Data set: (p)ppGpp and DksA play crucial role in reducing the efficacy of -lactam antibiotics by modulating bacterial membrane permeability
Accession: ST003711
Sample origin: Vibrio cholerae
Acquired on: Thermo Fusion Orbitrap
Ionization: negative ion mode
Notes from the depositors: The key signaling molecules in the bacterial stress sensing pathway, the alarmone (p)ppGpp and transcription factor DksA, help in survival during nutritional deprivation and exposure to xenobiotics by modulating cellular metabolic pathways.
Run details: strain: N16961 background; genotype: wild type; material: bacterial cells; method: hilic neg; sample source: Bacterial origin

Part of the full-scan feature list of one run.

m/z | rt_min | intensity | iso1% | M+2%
171.9468 | 2.57 | 4.7e4 | - | -
161.0454 | 2.57 | 3.8e4 | - | -
281.0879 | 2.57 | 2.6e4 | - | -
162.0420 | 2.57 | 2.5e4 | - | -
304.8963 | 2.57 | 2.4e4 | - | -
267.0726 | 2.57 | 2.0e4 | - | -
231.0446 | 2.57 | 1.4e4 | - | -
230.1035 | 2.57 | 1.0e4 | - | -
382.8864 | 2.57 | 6.7e3 | - | -
284.0624 | 2.57 | 6.6e3 | - | -
256.8221 | 2.57 | 6.1e3 | - | -
236.9714 | 2.57 | 6.0e3 | - | -
200.0565 | 2.57 | 5.8e3 | - | -
320.8704 | 2.59 | 4.6e4 | - | -
303.0835 | 2.59 | 3.0e4 | - | -
302.8993 | 2.59 | 2.3e4 | - | -
132.0123 | 2.59 | 1.8e4 | - | -
215.1402 | 2.59 | 1.8e4 | - | -
322.8675 | 2.59 | 1.5e4 | - | -
240.0646 | 2.59 | 1.4e4 | - | -
325.0924 | 2.59 | 1.2e4 | - | -
233.0084 | 2.59 | 1.1e4 | - | -
288.9224 | 2.59 | 9.2e3 | - | -
986.1114 | 2.59 | 8.2e3 | - | -
322.9887 | 2.59 | 7.8e3 | - | -
285.7835 | 2.59 | 7.6e3 | - | -
280.0360 | 2.59 | 7.4e3 | - | -
361.7134 | 2.59 | 7.3e3 | - | -
263.8896 | 2.59 | 7.2e3 | - | -
284.8937 | 2.62 | 4.3e4 | - | -
118.9181 | 2.62 | 4.0e4 | - | -
286.1774 | 2.62 | 2.1e4 | - | -
218.9927 | 2.62 | 2.0e4 | - | -
210.9608 | 2.62 | 1.9e4 | - | -
119.9468 | 2.62 | 1.7e4 | - | -
268.9197 | 2.62 | 1.6e4 | - | -
360.9983 | 2.62 | 1.3e4 | - | -
227.0329 | 2.62 | 1.0e4 | - | -
292.9254 | 2.62 | 9.1e3 | - | -
309.0258 | 2.62 | 8.4e3 | - | -
110.0246 | 2.62 | 8.2e3 | - | -
130.9574 | 2.62 | 7.1e3 | - | -
146.9658 | 2.62 | 6.9e3 | - | -
358.8268 | 2.62 | 6.9e3 | - | -
190.8611 | 2.62 | 6.6e3 | - | -
283.7862 | 2.62 | 6.5e3 | - | -
221.8425 | 2.62 | 5.7e3 | - | -
324.9865 | 2.62 | 5.5e3 | - | -
342.7258 | 2.62 | 5.5e3 | - | -
379.1008 | 2.62 | 4.9e3 | - | -
92.0252 | 2.65 | 2.3e4 | - | -
136.0281 | 2.65 | 2.2e4 | - | -
266.9226 | 2.65 | 2.1e4 | - | -
192.9898 | 2.65 | 1.7e4 | - | -
100.9334 | 2.65 | 8.5e3 | - | -
222.0230 | 2.65 | 8.2e3 | - | -
268.7934 | 2.65 | 7.7e3 | - | -
356.8291 | 2.65 | 5.7e3 | - | -
508.6890 | 2.65 | 5.2e3 | - | -
518.1630 | 2.68 | 3.8e4 | 24 | -
289.0679 | 2.68 | 3.3e4 | - | -
423.9559 | 2.68 | 3.2e4 | - | -
151.0260 | 2.68 | 3.0e4 | - | -
91.0035 | 2.68 | 2.2e4 | - | -
571.8209 | 2.68 | 1.8e4 | - | -
102.9567 | 2.68 | 1.6e4 | - | -
436.9319 | 2.68 | 1.3e4 | - | -
286.8912 | 2.68 | 1.1e4 | - | -
303.0635 | 2.68 | 9.9e3 | - | -
327.0239 | 2.68 | 8.8e3 | - | -
673.4630 | 2.68 | 8.3e3 | - | -
479.9171 | 2.68 | 8.3e3 | - | -
607.9990 | 2.68 | 7.0e3 | - | -
161.0090 | 2.68 | 6.5e3 | - | -
382.0537 | 2.68 | 6.2e3 | - | -
235.9829 | 2.68 | 6.0e3 | - | -
354.0196 | 2.68 | 5.8e3 | - | -
685.1743 | 2.68 | 5.4e3 | - | -
199.0491 | 2.68 | 5.3e3 | - | -
113.0606 | 2.68 | 5.3e3 | - | -
421.9586 | 2.71 | 4.3e4 | - | -
358.0548 | 2.71 | 2.7e4 | - | -
497.8883 | 2.71 | 2.6e4 | - | -
372.0704 | 2.71 | 2.5e4 | - | -
408.0565 | 2.71 | 2.3e4 | - | -
495.8912 | 2.71 | 2.0e4 | - | -
332.0520 | 2.71 | 1.9e4 | - | -
130.0508 | 2.71 | 1.8e4 | - | -
434.9352 | 2.71 | 1.7e4 | - | -
405.9845 | 2.71 | 1.3e4 | - | -
569.8238 | 2.71 | 1.3e4 | - | -
599.1958 | 2.71 | 1.2e4 | - | -
541.1902 | 2.71 | 1.1e4 | - | -
645.7540 | 2.71 | 1.1e4 | - | -
180.0414 | 2.71 | 1.1e4 | - | -
573.8182 | 2.71 | 1.0e4 | - | -
326.2087 | 2.71 | 9.7e3 | - | -
499.8855 | 2.71 | 9.6e3 | - | -
481.9141 | 2.71 | 9.3e3 | - | -
384.0027 | 2.71 | 9.1e3 | - | -
